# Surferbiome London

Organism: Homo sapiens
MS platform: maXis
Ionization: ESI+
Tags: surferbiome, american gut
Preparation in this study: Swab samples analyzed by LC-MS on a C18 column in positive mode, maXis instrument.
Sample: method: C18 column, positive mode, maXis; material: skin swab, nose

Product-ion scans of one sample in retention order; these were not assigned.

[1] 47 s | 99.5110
74.9358; 38
78.8965; 36
80.9920; 47
87.0044; 100
88.0223; 60
89.0005; 43
96.0083; 57
97.0101; 47
97.0277; 39

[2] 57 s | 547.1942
207.0600; 6
212.9827; 6
233.0805; 15
234.0779; 9
336.8941; 8
337.1033; 100
338.1082; 19
339.1077; 10
365.1337; 9
417.1229; 6

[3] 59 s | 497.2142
149.0654; 6
151.0768; 5
185.0846; 11
203.0182; 5
239.0983; 6
337.1056; 100
338.1069; 17
339.1089; 12
347.1283; 12
365.1353; 7

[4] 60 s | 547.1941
132.0278; 6
199.0959; 7
233.0768; 18
267.0973; 6
270.1206; 5
337.1069; 100
337.1570; 5
338.1075; 22
350.9685; 6
355.0544; 5

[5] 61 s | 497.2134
153.0575; 6
185.0805; 10
317.1259; 5
333.1866; 5
336.1138; 6
337.1049; 100
338.1064; 35
339.1099; 6
353.0233; 5
365.1355; 5

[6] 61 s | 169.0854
81.0689; 46
95.0445; 48
125.0619; 44
125.0931; 51
126.0264; 50
134.0914; 45
143.1358; 45
151.0756; 48
153.0157; 50
169.0872; 100

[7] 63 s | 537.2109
149.0660; 9
223.0733; 11
223.0957; 12
225.1091; 14
307.1175; 9
337.1037; 100
337.1743; 17
338.1058; 18
349.1609; 12
365.1392; 17

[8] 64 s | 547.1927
163.0680; 6
233.0767; 14
281.1062; 6
285.1165; 6
307.1490; 6
337.1053; 100
337.1530; 8
338.1097; 20
388.0561; 5
451.1245; 7

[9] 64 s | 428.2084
105.0364; 12
114.0907; 100
115.1006; 15
149.0602; 16
209.0846; 14
229.0327; 13
233.0907; 12
253.1050; 16
255.0791; 17
278.0418; 14

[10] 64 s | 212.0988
83.9580; 8
99.0451; 8
105.0318; 48
125.0599; 15
149.0591; 100
150.0652; 9
153.0896; 17
165.0540; 8
166.0591; 8
195.1256; 25

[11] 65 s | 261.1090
125.0554; 79
133.1035; 100
167.0673; 85
181.1229; 87
199.0247; 82
230.0596; 90
235.0827; 81
241.0728; 85
242.1465; 81
243.1490; 85

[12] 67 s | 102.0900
84.9609; 21
88.0204; 33
102.0905; 100

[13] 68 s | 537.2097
180.9865; 7
183.1080; 7
205.0314; 7
225.1077; 18
243.0180; 8
337.1042; 100
338.1042; 17
365.1362; 16
462.2069; 7
500.4149; 8

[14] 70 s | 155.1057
95.0545; 50
97.0637; 83
109.0650; 59
109.0972; 51
113.9667; 53
126.0622; 100
127.0595; 52
127.0775; 70
136.0807; 66
155.1083; 55

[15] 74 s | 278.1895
118.0828; 60
183.0972; 58
192.0922; 56
218.1057; 75
228.1491; 56
234.1358; 53
241.1006; 55
242.1481; 55
245.1454; 54
278.1920; 100

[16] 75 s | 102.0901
79.0183; 23
82.0185; 17
84.9591; 20
88.0223; 25
97.0259; 17
100.0287; 18
102.0898; 100

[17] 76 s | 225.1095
81.9663; 22
91.0506; 19
100.0446; 19
114.0909; 70
127.0730; 18
159.9656; 18
167.0673; 22
204.0790; 18
209.1516; 24
225.1080; 100

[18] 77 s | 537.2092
195.0458; 9
223.0258; 7
225.1078; 39
226.1125; 26
251.1259; 7
295.1108; 7
337.1039; 100
337.1686; 7
338.1102; 20
339.1101; 10

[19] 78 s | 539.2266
149.0621; 14
225.1095; 63
226.1120; 13
233.0714; 10
279.1499; 10
337.1054; 100
338.1060; 24
339.0248; 10
339.1100; 13
365.1377; 11

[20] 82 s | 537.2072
183.0302; 8
183.1001; 7
225.1082; 20
299.1475; 9
337.1041; 100
338.1103; 22
339.1117; 9
365.1354; 15
401.0941; 9
525.9869; 8

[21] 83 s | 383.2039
139.0746; 33
181.0803; 40
183.0965; 59
195.0576; 31
213.0237; 40
223.0944; 100
224.0949; 49
225.1060; 69
269.1384; 28
325.0372; 31

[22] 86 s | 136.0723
89.0568; 12
91.0715; 9
93.0705; 8
100.0169; 8
118.0604; 14
118.9368; 9
136.0716; 100

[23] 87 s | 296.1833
114.0892; 9
123.0849; 13
135.1526; 6
163.1062; 8
165.0884; 6
183.0984; 100
184.1012; 31
187.0619; 7
201.1337; 7
223.0884; 6

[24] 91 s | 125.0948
79.0608; 9
84.0892; 8
97.0602; 9
107.0840; 26
107.1021; 9
108.9865; 10
125.0945; 100

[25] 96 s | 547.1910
207.8390; 4
215.0623; 5
233.0755; 14
261.0602; 4
271.0036; 5
318.2032; 4
337.1043; 100
338.1093; 14
339.1083; 6
365.1317; 5

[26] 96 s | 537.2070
168.1096; 10
218.9687; 9
225.0492; 12
225.1093; 27
261.1630; 10
301.1620; 9
337.1035; 100
338.1095; 35
365.1349; 15
381.0552; 9

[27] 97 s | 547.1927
163.0770; 8
189.0793; 8
233.0780; 18
234.0845; 16
239.0251; 8
265.1133; 8
337.1049; 100
338.1071; 26
396.1414; 8
503.0919; 8

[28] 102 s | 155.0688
95.0464; 88
95.0853; 87
98.0604; 42
109.0862; 64
110.0642; 81
111.0809; 44
125.0666; 42
131.0339; 46
137.0609; 88
155.0659; 100

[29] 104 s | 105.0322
81.5225; 32
81.6015; 6
105.0333; 100

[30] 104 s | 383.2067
181.0845; 38
183.0979; 67
213.1486; 35
223.0932; 87
223.1217; 31
225.0762; 30
225.1085; 100
272.1013; 28
285.0060; 29
288.0208; 27

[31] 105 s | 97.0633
97.0238; 26
97.0637; 100

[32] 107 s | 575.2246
233.0800; 20
247.1570; 25
255.1172; 23
277.0317; 20
283.1630; 28
301.1620; 21
337.1030; 78
338.1062; 29
365.1338; 100
366.1392; 35

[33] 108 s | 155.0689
95.0845; 25
97.0629; 39
109.0647; 49
111.0863; 28
116.9786; 25
126.0957; 24
127.0753; 25
137.0958; 26
139.0749; 25
155.0687; 100

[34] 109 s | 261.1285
99.0749; 13
102.0932; 13
112.0881; 16
151.0795; 19
156.9207; 14
186.0709; 14
202.9025; 15
243.1206; 18
245.1363; 20
261.1281; 100

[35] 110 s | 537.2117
223.0942; 8
225.1082; 18
251.0853; 5
267.1497; 7
332.1864; 6
337.1043; 100
338.1077; 18
359.1229; 6
365.1325; 21
366.1371; 7

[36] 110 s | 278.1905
149.0584; 28
177.0928; 33
193.0993; 29
207.1348; 28
214.1160; 31
221.0762; 28
225.1474; 28
233.1315; 37
234.1352; 37
278.1919; 100

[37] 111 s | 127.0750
82.0709; 41
97.0258; 21
99.0811; 35
108.0899; 47
109.0656; 42
127.0726; 100

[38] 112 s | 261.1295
105.0283; 9
123.0798; 7
156.1397; 8
197.0806; 7
207.1380; 10
209.1197; 9
221.1153; 8
227.0877; 9
227.1565; 8
261.1304; 100

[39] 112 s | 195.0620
99.0809; 29
117.0754; 29
133.0509; 36
133.0830; 34
141.0602; 33
151.0697; 30
153.0282; 32
167.0275; 33
179.0679; 32
195.0635; 100

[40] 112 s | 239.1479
95.0454; 34
105.0322; 100
135.1757; 36
163.0759; 84
177.0504; 32
179.0024; 32
179.1044; 57
195.1459; 33
203.0669; 32
221.0788; 33

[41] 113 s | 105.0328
83.6705; 28
88.0186; 29
105.0330; 100

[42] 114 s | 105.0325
77.0377; 34
85.9994; 34
105.0329; 100

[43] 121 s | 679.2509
271.0660; 8
285.1335; 7
337.1041; 69
338.1074; 20
365.1343; 100
365.2043; 14
366.1398; 39
367.1403; 10
408.1956; 7
500.2599; 8

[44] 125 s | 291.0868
123.0422; 71
139.0380; 100
155.1009; 13
165.0541; 15
169.1321; 12
207.0659; 21
255.1223; 15
257.1413; 12
273.1451; 16
291.0873; 62

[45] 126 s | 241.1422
97.0637; 68
139.0770; 50
149.0956; 60
183.0629; 89
183.1013; 77
207.1380; 66
223.1003; 54
223.1323; 51
225.1463; 82
241.1428; 100

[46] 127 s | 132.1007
77.0116; 17
84.8768; 15
86.0965; 86
87.0998; 15
105.0447; 13
105.0671; 16
113.9626; 14
117.0432; 15
130.0189; 13
132.1021; 100

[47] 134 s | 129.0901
83.0851; 42
110.1081; 20
111.0508; 16
111.0786; 52
112.0439; 17
112.0823; 29
127.0328; 22
129.0907; 100

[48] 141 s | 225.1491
123.1151; 100
167.0916; 47
181.1212; 58
191.1002; 51
207.0649; 55
207.0998; 72
207.1339; 94
209.0769; 45
209.1497; 42
225.1499; 74

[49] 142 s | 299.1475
99.0424; 36
183.0059; 32
207.1043; 34
263.0920; 33
265.1425; 32
268.0698; 33
281.1397; 60
297.1293; 33
297.1646; 44
299.1498; 100

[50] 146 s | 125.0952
97.0669; 17
98.0998; 19
107.0832; 62
113.8925; 11
125.0958; 100

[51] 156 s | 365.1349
137.0659; 13
167.0315; 12
169.0478; 15
179.1116; 18
207.0646; 13
261.0732; 11
311.2282; 11
347.1429; 13
349.2118; 11
365.1381; 100

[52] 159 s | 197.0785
97.0692; 8
109.0717; 13
161.0954; 11
165.0668; 7
166.0443; 8
174.0112; 7
178.0845; 7
181.0854; 7
181.1209; 9
197.0794; 100

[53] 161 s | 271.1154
127.0707; 11
153.0919; 12
177.1059; 10
191.1402; 11
195.1001; 12
235.1317; 11
237.1116; 14
254.1403; 11
255.1226; 10
271.1165; 100

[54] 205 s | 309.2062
93.0678; 62
97.0658; 62
99.0426; 60
149.0937; 66
151.1140; 83
155.1092; 63
291.1592; 86
293.1711; 72
293.2141; 100
309.2097; 92

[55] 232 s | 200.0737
91.0520; 62
97.0630; 44
101.0573; 45
137.1335; 63
153.1290; 43
155.0199; 100
172.0840; 44
181.0795; 79
182.1276; 57
200.0754; 49

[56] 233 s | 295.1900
121.0977; 31
125.0923; 30
127.1102; 40
161.0952; 41
193.1550; 29
209.1172; 76
210.1206; 34
211.1772; 39
277.1765; 49
295.1870; 100

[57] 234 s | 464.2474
111.0779; 44
139.0747; 72
163.1110; 34
167.0697; 68
227.1283; 83
245.1387; 100
251.1264; 41
411.2003; 73
429.2103; 94
447.2572; 66

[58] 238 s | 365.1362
165.0899; 25
183.0957; 24
195.1015; 26
205.1227; 34
247.0884; 23
311.2317; 25
349.1983; 31
363.1750; 48
363.2049; 57
365.1374; 100

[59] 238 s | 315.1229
93.0723; 3
105.0315; 14
125.0959; 4
149.0594; 100
150.0622; 18
183.0979; 3
209.1190; 3
281.1746; 5
295.2407; 3
298.1809; 2

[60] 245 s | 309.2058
105.0306; 32
127.1110; 29
149.0954; 24
165.1263; 24
169.1190; 32
224.0961; 24
291.1962; 39
293.2124; 26
307.1886; 29
309.2024; 100

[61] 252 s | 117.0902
81.0082; 100

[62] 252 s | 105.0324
90.9028; 5
95.0505; 8
105.0330; 100

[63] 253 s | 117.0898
90.0595; 100
117.0860; 67

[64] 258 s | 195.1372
81.0672; 44
93.0685; 36
107.0825; 36
109.0966; 37
113.0573; 47
133.1022; 54
135.0763; 76
136.1179; 36
179.0875; 35
195.1390; 100

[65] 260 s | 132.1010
86.0786; 12
86.0952; 66
87.1034; 13
114.1004; 12
132.1015; 100

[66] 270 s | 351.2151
123.0823; 14
147.1183; 14
181.0884; 13
278.2144; 14
333.2978; 22
334.2056; 13
335.1774; 14
335.2206; 18
349.1959; 35
351.2146; 100

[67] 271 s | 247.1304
107.0481; 25
149.0924; 21
155.0563; 26
155.1058; 22
202.1020; 22
225.1120; 27
229.1293; 21
231.1769; 23
239.1357; 21
247.1327; 100

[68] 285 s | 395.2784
149.0602; 59
183.1386; 65
209.1187; 95
209.1507; 66
359.2579; 100
376.2487; 61
377.2684; 65
379.2470; 77
393.2231; 80
395.2735; 77

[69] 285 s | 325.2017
111.0807; 62
123.0789; 84
151.0746; 97
154.1189; 100
163.1113; 86
183.1128; 95
191.1060; 95
291.1883; 66
308.1881; 77
325.2028; 98

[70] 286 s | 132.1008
86.0939; 64
87.0978; 17
105.0669; 10
132.1013; 100

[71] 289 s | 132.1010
86.0956; 74
87.0946; 16
113.0603; 13
132.1013; 100

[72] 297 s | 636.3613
189.1111; 30
213.1090; 30
227.1261; 100
245.1364; 31
385.2214; 31
401.2179; 32
413.2142; 31
415.2324; 40
555.3229; 37
634.3640; 36

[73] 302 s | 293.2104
105.0732; 44
135.0843; 47
175.1116; 42
181.0936; 49
191.1045; 65
215.1673; 42
274.1740; 51
275.1998; 85
276.2063; 54
293.2072; 100

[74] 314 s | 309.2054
87.0459; 53
95.0860; 50
97.1002; 95
125.0937; 59
143.1026; 40
263.0878; 60
264.0880; 51
269.1384; 43
291.1982; 100
309.2024; 86

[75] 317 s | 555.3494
99.0808; 74
125.0942; 94
193.1222; 49
209.1168; 53
227.1274; 62
227.1633; 100
245.1408; 66
522.3505; 54
537.3416; 77
555.3492; 88

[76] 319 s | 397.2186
157.1448; 13
183.0999; 14
195.1348; 16
205.1226; 18
209.1179; 15
300.2978; 24
359.2597; 13
360.2448; 13
395.3001; 14
397.2214; 100

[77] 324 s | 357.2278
78.0636; 9
105.0319; 17
111.0806; 9
127.1140; 8
161.1330; 9
163.0748; 52
175.0954; 8
213.1101; 16
355.2752; 11
357.2278; 100

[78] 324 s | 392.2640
99.0451; 49
123.0452; 32
135.1133; 36
175.0949; 35
213.1129; 79
231.1221; 46
357.2313; 100
359.2357; 31
390.1941; 55
390.2448; 43

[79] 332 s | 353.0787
95.0846; 35
97.0650; 35
115.1157; 35
153.2005; 34
163.1155; 39
184.1292; 47
319.2312; 41
325.6613; 38
351.2162; 64
353.0748; 100

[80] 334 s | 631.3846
149.0593; 100
150.0632; 14
245.2265; 5
263.2372; 6
281.2477; 26
299.2568; 29
315.1222; 15
317.2688; 6
337.1028; 7
629.4034; 5

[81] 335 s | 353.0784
83.0860; 33
99.0420; 44
105.0711; 55
139.1402; 42
149.0996; 60
189.1168; 36
279.2431; 34
337.2317; 41
351.2137; 100
353.0742; 70

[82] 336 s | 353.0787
133.0716; 51
151.0942; 53
161.0956; 53
228.1624; 53
233.1547; 54
291.2362; 51
335.1904; 54
337.2422; 78
351.2318; 69
353.0789; 100

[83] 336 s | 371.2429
97.1001; 15
109.0980; 8
125.0951; 11
127.1112; 12
143.1020; 7
149.0587; 17
171.1000; 7
189.1105; 16
369.2570; 7
371.2444; 100

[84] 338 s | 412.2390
93.0686; 26
119.0881; 23
146.1060; 23
209.1112; 23
209.1510; 25
250.8713; 26
279.2245; 33
391.1456; 24
393.2931; 25
412.2414; 100

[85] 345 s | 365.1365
130.1209; 9
137.1056; 9
161.0489; 11
161.0968; 10
197.0697; 8
309.2294; 8
317.2152; 8
326.0059; 9
363.1824; 9
365.1378; 100

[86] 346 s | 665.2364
337.1037; 65
338.1071; 10
349.1990; 4
351.1212; 100
351.1792; 4
352.1245; 17
353.0799; 13
645.3954; 5
663.3307; 5
663.3913; 4

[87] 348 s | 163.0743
78.9423; 1
83.0985; 6
91.0505; 9
105.0316; 14
108.0855; 5
119.0483; 13
125.9884; 11
143.9382; 7
163.0739; 100

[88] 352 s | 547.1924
125.0924; 7
163.1465; 8
227.1255; 15
233.0756; 13
261.1113; 11
337.1043; 100
338.1031; 23
345.2051; 9
511.3223; 13
545.3503; 12

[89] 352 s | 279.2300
105.0408; 58
117.0645; 83
121.0663; 86
191.0834; 100
224.0868; 78
250.0968; 66
261.2168; 71
262.1772; 60
262.2233; 61
263.1982; 89

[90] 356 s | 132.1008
83.0225; 9
86.0948; 54
109.0197; 14
111.0234; 9
114.9663; 8
132.1000; 100

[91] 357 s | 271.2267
90.0500; 29
95.0485; 24
95.0820; 38
97.0999; 21
147.1158; 29
217.1946; 32
235.2056; 31
252.2097; 25
253.2139; 34
271.2281; 100

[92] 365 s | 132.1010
86.0546; 2
86.0959; 32
113.9652; 10
132.1009; 100

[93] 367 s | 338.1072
85.1020; 19
105.0328; 19
121.1013; 23
149.0533; 18
163.0734; 34
192.1141; 18
207.1516; 19
210.1464; 21
321.2812; 32
338.1072; 100

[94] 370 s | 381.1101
147.1134; 11
163.0705; 10
177.0238; 10
184.1397; 10
193.0273; 10
195.1236; 10
345.2622; 10
360.8651; 10
362.2371; 13
381.1099; 100

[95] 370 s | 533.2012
105.0325; 22
163.0744; 48
301.1094; 8
351.1387; 11
362.1283; 100
363.1310; 10
381.1025; 9
399.1115; 12
503.1373; 18
504.1401; 12

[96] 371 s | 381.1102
83.0480; 13
121.0685; 15
147.0822; 14
162.0999; 13
241.1533; 13
256.1822; 14
271.1576; 14
306.2441; 16
321.2175; 12
381.1100; 100

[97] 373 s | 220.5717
105.0331; 69
106.0345; 15
146.9760; 12
160.9946; 11
163.0758; 100
178.1258; 14
197.0108; 17
209.0633; 55
215.0226; 21
218.0700; 16

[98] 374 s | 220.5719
85.0636; 44
105.0329; 100
109.1007; 32
121.0980; 54
151.9259; 35
160.9925; 89
178.9981; 33
197.0079; 53
209.0645; 51
215.0224; 54

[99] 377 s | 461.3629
105.0367; 46
114.8685; 37
118.0863; 92
153.0917; 81
163.0740; 37
291.1908; 45
363.3091; 54
443.3569; 57
459.3269; 63
461.3569; 100

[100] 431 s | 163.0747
105.0309; 32
121.0248; 16
149.8261; 9
163.0765; 100
